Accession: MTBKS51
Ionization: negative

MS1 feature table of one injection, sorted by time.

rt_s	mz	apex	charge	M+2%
1058	770.423	6.8e1	-	-
1058	981.784	5.6e1	-	-
1058	1175.848	5.0e1	-	-
1058	912.702	4.0e1	-	-
1058	935.699	3.8e1	-	-
1058	1115.841	3.6e1	-	-
1058	896.694	3.6e1	-	-
1058	1223.864	3.2e1	-	-
1059	1079.807	7.5e1	1	-
1059	1056.760	6.6e1	-	-
1059	1183.857	4.4e1	-	-
1059	977.740	3.6e1	-	-
1059	804.575	3.5e1	-	-
1059	482.336	3.1e1	-	-
1059	1150.859	6.7e1	1	-
1059	1067.755	5.2e1	-	-
1059	1159.863	4.9e1	-	-
1059	1114.791	3.2e1	-	-
1060	999.801	6.5e1	-	-
1060	1145.845	5.0e1	-	-
1060	1058.813	7.3e1	-	-
1060	574.439	6.9e1	-	-
1060	714.522	6.4e1	-	-
1060	1142.841	5.7e1	-	-
1060	1175.865	5.5e1	-	-
1060	965.789	5.3e1	-	-
1060	1025.800	4.8e1	1	-
1060	1061.785	4.5e1	-	-
1060	1253.904	3.5e1	1	-
1060	1116.829	3.5e1	-	-
1060	1166.863	3.4e1	-	-
1060	1180.849	3.0e1	-	-
1061	773.546	7.6e1	-	-
1061	1155.839	7.5e1	-	-
1061	1132.852	6.8e1	-	-
1061	1052.794	6.3e1	-	-
1061	909.717	5.1e1	-	-
1061	1240.901	5.0e1	-	-
1061	101.937	4.6e1	-	-
1061	777.570	4.3e1	-	-
1061	966.779	4.1e1	-	-
1061	1167.842	4.1e1	-	-
1061	136.892	2.5e1	-	-
1061	1104.839	6.1e1	-	-
1061	939.706	6.1e1	-	-
1061	1225.872	5.6e1	-	-
1061	1059.795	5.2e1	-	-
1061	957.734	5.1e1	-	-
1061	1138.840	4.8e1	-	-
1061	1130.846	4.7e1	-	-
1061	941.721	4.6e1	-	-
1062	646.549	5.7e1	-	-
1062	801.588	5.2e1	-	-
1062	1127.826	4.5e1	-	-
1062	1090.843	3.8e1	-	-
1062	1151.852	7.2e1	-	-
1062	806.625	6.1e1	-	-
1062	1019.771	6.1e1	-	-
1062	1177.845	5.4e1	-	-
1062	807.627	5.4e1	-	-
1062	725.523	4.6e1	-	-
1062	1152.838	4.2e1	-	-
1062	947.697	4.2e1	-	-
1062	144.926	4.1e1	-	-
1062	815.584	4.0e1	-	-
1062	1074.801	2.9e1	-	-
1062	1024.753	2.7e1	-	-
1063	467.341	7.3e1	-	-
1063	117.928	6.4e1	-	-
1063	1164.852	5.5e1	1	-
1063	911.710	4.8e1	-	-
1063	1045.772	3.7e1	-	-
1063	1213.875	2.7e1	-	-
1063	1141.829	7.2e1	-	-
1063	923.716	7.0e1	-	-
1063	789.574	6.2e1	-	-
1063	1197.920	5.7e1	-	-
1063	769.638	5.7e1	-	-
1063	761.597	5.0e1	-	-
1063	1172.850	2.7e1	-	-
1064	1117.838	6.9e1	-	-
1064	395.270	6.4e1	-	-
1064	641.432	5.1e1	-	-
1064	694.540	4.1e1	-	-
1064	1255.926	3.3e1	-	-
1065	1211.861	5.0e1	-	-
1065	796.412	4.7e1	-	-
1065	832.620	4.6e1	-	-
1065	897.692	4.6e1	-	-
1065	983.771	3.7e1	-	-
1065	1339.041	3.2e1	-	-
1065	1190.851	3.1e1	-	-
1065	1094.853	6.5e1	-	-
1065	1227.880	4.4e1	-	-
1065	1195.861	4.2e1	-	-
1065	1025.776	4.1e1	-	-
1065	1061.778	3.9e1	-	-
1065	783.483	3.9e1	-	-
1065	1101.803	3.4e1	-	-
1065	199.853	3.1e1	-	-
1066	803.578	7.6e1	-	-
1066	681.517	6.6e1	-	-
1066	1005.747	6.6e1	-	-
1066	1129.821	5.6e1	-	-
1066	780.426	4.2e1	-	-
1066	971.767	4.2e1	-	-
1066	829.612	3.8e1	-	-
1066	438.344	3.8e1	-	-
1066	642.451	2.7e1	-	-
1066	860.620	6.8e1	-	-
1066	1158.837	5.5e1	-	-
1066	799.409	4.9e1	-	-
1066	395.263	4.8e1	-	-
1066	933.692	4.4e1	-	-
1066	782.644	4.3e1	-	-
1066	735.507	4.0e1	-	-
1067	1079.809	7.4e1	-	-
1067	1239.890	6.0e1	-	-
1067	1047.776	5.4e1	1	-
1067	1019.742	5.3e1	-	-
1067	101.935	5.3e1	-	-
1067	200.863	5.2e1	-	-
1067	911.695	5.1e1	-	-
1067	1226.906	5.1e1	-	-
1067	1075.795	3.6e1	-	-
1067	1156.846	7.0e1	-	-
1067	1440.021	5.6e1	-	-
1067	1087.804	4.4e1	-	-
1067	1441.042	4.2e1	-	-
1067	920.702	3.9e1	-	-
1067	730.561	3.2e1	-	-
1067	543.449	2.4e1	-	-
1068	885.677	7.5e1	-	-
1068	861.625	6.5e1	-	-
1068	847.627	5.5e1	-	-
1070	905.474	7.0e1	-	-
1071	103.924	6.1e1	-	-
1071	186.883	5.9e1	-	-
1071	163.933	5.2e1	-	-
1072	410.765	4.6e1	-	-
1073	314.742	6.5e1	-	-
1074	163.849	7.0e1	-	-
1074	157.868	6.5e1	-	-
1074	275.831	4.5e1	-	-
1074	187.865	7.4e1	-	-
1074	289.801	4.9e1	-	-
1074	782.519	3.1e1	-	-
1075	297.831	7.0e1	-	-
1075	116.931	7.0e1	-	-
1075	208.842	5.3e1	-	-
1075	253.842	6.8e1	-	-
1075	414.760	4.7e1	-	-
1075	115.924	3.2e1	-	-
1076	112.988	5.7e1	-	-
1076	172.873	5.6e1	-	-
1076	533.711	5.4e1	-	-
1076	652.647	4.2e1	-	-
1076	866.516	3.0e1	-	-
1076	412.766	2.5e1	-	-
1076	846.517	2.3e1	-	-
1076	130.889	2.2e1	-	-
1076	562.691	5.3e1	-	-
1076	182.900	4.8e1	-	-
1076	515.696	4.0e1	-	-
1076	443.766	3.8e1	-	-
1076	790.558	3.5e1	-	-
1076	135.908	3.5e1	-	-
1076	771.560	3.4e1	-	-
1076	219.878	3.4e1	-	-
1076	186.884	2.7e1	-	-
1076	772.584	2.5e1	-	-
1077	174.882	7.3e1	-	-
1077	496.719	5.2e1	-	-
1077	730.591	5.1e1	-	-
1077	375.795	3.7e1	-	-
1077	628.634	3.4e1	-	-
1077	722.594	3.2e1	-	-
1077	704.628	3.0e1	-	-
1077	538.726	2.9e1	-	-
1077	778.542	2.8e1	-	-
1077	878.539	2.8e1	-	-
1077	171.882	2.5e1	-	-
1077	162.934	2.4e1	-	-
1077	683.636	6.2e1	-	-
1077	800.577	4.9e1	-	-
1077	422.786	4.1e1	-	-
1077	535.720	3.1e1	-	-
1077	743.573	2.8e1	-	-
1077	171.876	2.0e1	-	-
1078	521.728	5.1e1	-	-
1078	714.637	4.7e1	-	-
1078	435.731	4.0e1	-	-
1078	465.788	3.5e1	-	-
1078	685.644	3.4e1	-	-
1078	798.549	3.2e1	-	-
1078	260.870	3.0e1	-	-
1078	129.883	2.7e1	-	-
1078	380.801	2.1e1	-	-
1078	759.580	5.9e1	-	-
1078	761.618	4.7e1	-	-
1078	332.809	3.9e1	-	-
1078	586.712	3.7e1	-	-
1078	508.733	3.6e1	-	-
1078	391.802	3.5e1	-	-
1078	659.640	3.4e1	-	-
1079	671.648	7.5e1	-	-
1079	687.639	7.2e1	-	-
1079	145.935	6.4e1	-	-
1079	658.652	6.2e1	-	-
1079	611.718	5.9e1	-	-
1079	726.582	4.7e1	-	-
1079	788.561	4.5e1	-	-
1079	527.713	3.7e1	-	-
1079	769.585	2.8e1	-	-
1079	259.881	2.5e1	-	-
1079	215.873	2.4e1	-	-
1079	868.507	2.4e1	-	-
1079	870.517	2.3e1	-	-
1079	888.491	2.3e1	-	-
1079	513.716	2.0e1	-	-
1079	118.946	1.8e1	-	-
1079	573.682	1.8e1	-	-
1079	334.795	7.6e1	-	-
1079	480.727	5.2e1	-	-
1079	539.714	3.7e1	-	-
1080	568.709	6.9e1	-	-
1080	421.794	4.6e1	-	-
1080	377.803	3.7e1	-	-
1080	775.573	3.3e1	-	-
1080	710.610	2.8e1	-	-
1080	760.566	2.7e1	-	-
1080	146.890	2.1e1	-	-
1080	364.800	6.6e1	-	-
1080	336.860	6.6e1	-	-
1080	363.798	3.5e1	-	-
1080	639.658	2.6e1	-	-
1080	643.644	2.1e1	-	-
1080	470.785	2.1e1	-	-
1081	364.804	5.6e1	-	-
1081	379.793	5.3e1	-	-
1081	732.610	3.3e1	-	-
1081	718.638	3.2e1	-	-
1081	261.876	2.6e1	-	-
1081	144.945	2.3e1	-	-
1081	117.938	1.9e1	-	-
1081	566.711	5.5e1	-	-
1081	297.834	3.7e1	-	-
1081	130.895	2.4e1	-	-
1081	746.572	2.0e1	-	-
1082	609.666	4.5e1	-	-
1082	290.799	3.5e1	-	-
1082	625.647	3.2e1	-	-
1082	191.935	2.5e1	-	-
1082	493.721	2.2e1	-	-
1082	629.635	2.2e1	-	-
1082	331.809	1.7e1	-	-
1082	183.021	1.6e1	-	-
1082	496.728	5.3e1	-	-
1082	675.637	2.6e1	-	-
1083	334.797	6.4e1	-	-
1083	642.650	5.3e1	-	-
1083	718.655	2.9e1	-	-
1083	977.464	1.7e1	-	-
1083	681.661	1.6e1	-	-
1083	336.801	3.0e1	-	-
1083	584.696	1.8e1	-	-
1084	525.724	5.9e1	-	-
1084	581.660	1.6e1	-	-
1084	683.646	3.1e1	-	-
1084	101.942	1.6e1	-	-
1085	336.862	6.9e1	-	-
1085	554.720	4.2e1	-	-
1085	290.807	3.9e1	-	-
1085	162.937	2.6e1	-	-
1085	679.626	1.4e1	-	-
1085	416.797	1.4e1	-	-
1085	147.939	1.3e1	-	-
1085	408.726	1.1e1	-	-
1085	115.926	1.0e1	-	-
1085	183.015	1.8e1	-	-
1085	794.518	1.4e1	-	-
1085	100.934	1.2e1	-	-
1086	146.886	1.7e1	-	-
1086	670.640	1.7e1	-	-
1086	171.879	1.7e1	-	-
1086	260.866	2.6e1	-	-
1086	454.767	2.1e1	-	-
1086	308.872	1.5e1	-	-
1086	509.713	1.2e1	-	-
1087	377.810	1.7e1	-	-
1087	786.551	1.7e1	-	-
1087	761.616	2.2e1	-	-
1087	571.712	2.1e1	-	-
1088	508.717	2.1e1	-	-
1088	494.713	1.3e1	-	-
1088	656.625	1.4e1	-	-
1088	524.724	1.0e1	-	-
1089	716.647	3.6e1	-	-
1089	260.873	1.8e1	-	-
1089	769.589	1.2e1	-	-
1089	297.833	1.0e1	-	-
1089	455.788	1.9e1	-	-
1089	186.885	1.6e1	-	-
1089	452.760	1.3e1	-	-
1089	831.559	1.0e1	-	-
1089	216.869	9.1e0	-	-
1089	584.656	9.0e0	-	-
1090	375.795	1.7e1	-	-
1090	117.942	1.5e1	-	-
1090	512.724	1.3e1	-	-
1091	174.879	4.5e1	-	-
1091	162.990	1.0e1	-	-
1092	152.899	3.4e1	-	-
1092	650.648	1.2e1	-	-
1092	483.708	5.1e0	-	-
1092	219.879	1.6e1	-	-
1092	641.650	1.5e1	-	-
1092	363.813	1.4e1	-	-
1093	173.876	6.8e1	-	-
1093	307.858	6.9e1	-	-
1093	190.881	1.5e1	-	-
1093	130.893	1.4e1	-	-
1093	162.935	1.3e1	-	-
1093	188.861	7.1e0	-	-
1093	365.808	7.1e0	-	-
1094	379.786	2.4e1	-	-
1094	640.647	1.0e1	-	-
1094	118.941	6.9e0	-	-
1094	568.720	2.0e1	-	-
1094	171.877	8.8e0	-	-
1095	654.647	2.5e1	-	-
1095	669.626	9.1e0	-	-
1095	646.649	1.3e1	-	-
1095	260.880	6.1e0	-	-
1096	290.801	2.1e1	-	-
1096	100.943	1.5e1	-	-
1096	480.732	1.2e1	-	-
1096	245.801	7.2e0	-	-
1096	565.717	5.1e0	-	-
1096	178.976	7.1e0	-	-
1097	171.884	9.9e0	-	-
1097	467.741	9.8e0	-	-
1097	188.940	8.1e0	-	-
1097	352.857	3.2e1	-	-
1097	332.805	1.1e1	-	-
1097	703.643	8.1e0	-	-
1098	190.931	6.3e1	-	-
1098	408.795	1.8e1	-	-
1098	336.865	1.8e1	-	-
1098	134.990	1.4e1	-	-
1098	190.873	1.2e1	-	-
1098	150.921	1.1e1	-	-
1098	145.880	8.7e0	-	-
1099	756.565	6.1e0	-	-
1099	722.604	6.0e0	-	-
1100	174.879	2.3e1	-	-
1100	375.801	1.1e1	-	-
1100	129.888	1.3e1	-	-
1100	105.936	1.1e1	-	-
1101	103.925	1.8e1	-	-
1102	424.788	2.1e1	-	-
1102	100.935	1.5e1	-	-
1102	160.899	1.2e1	-	-
1102	156.892	9.8e0	-	-
1102	229.027	5.1e0	-	-
1103	116.931	2.0e1	-	-
1103	152.904	1.9e1	-	-
1103	100.953	1.2e1	-	-
1103	230.870	8.4e0	-	-
1103	521.732	8.1e0	-	-
1104	190.932	5.0e1	-	-
1104	178.984	1.0e1	-	-
1104	387.797	8.6e0	-	-
1104	250.848	5.3e0	-	-
1104	408.789	1.7e1	-	-
1104	305.869	1.0e1	-	-
1105	174.884	2.4e1	-	-
1105	217.867	4.6e1	-	-
1105	262.860	3.1e1	-	-
1105	336.856	1.9e1	-	-
1106	218.876	2.8e1	-	-
1106	352.855	2.4e1	-	-
1106	290.811	8.8e0	-	-
1106	307.863	3.7e1	-	-
1106	492.719	6.1e0	-	-
1107	160.901	1.0e1	-	-
1107	496.715	9.1e0	-	-
1107	638.670	6.1e0	-	-
1107	334.792	1.8e1	-	-
1107	164.902	1.2e1	-	-
1108	116.929	1.4e1	-	-
1108	435.747	7.1e0	-	-
1108	101.948	1.3e1	-	-
1109	263.874	3.7e1	-	-
1109	246.818	6.0e0	-	-
1109	156.901	1.2e1	-	-
1110	206.980	1.5e1	-	-
1110	162.991	1.3e1	-	-
1110	271.876	5.1e0	-	-
1111	218.870	2.4e1	-	-
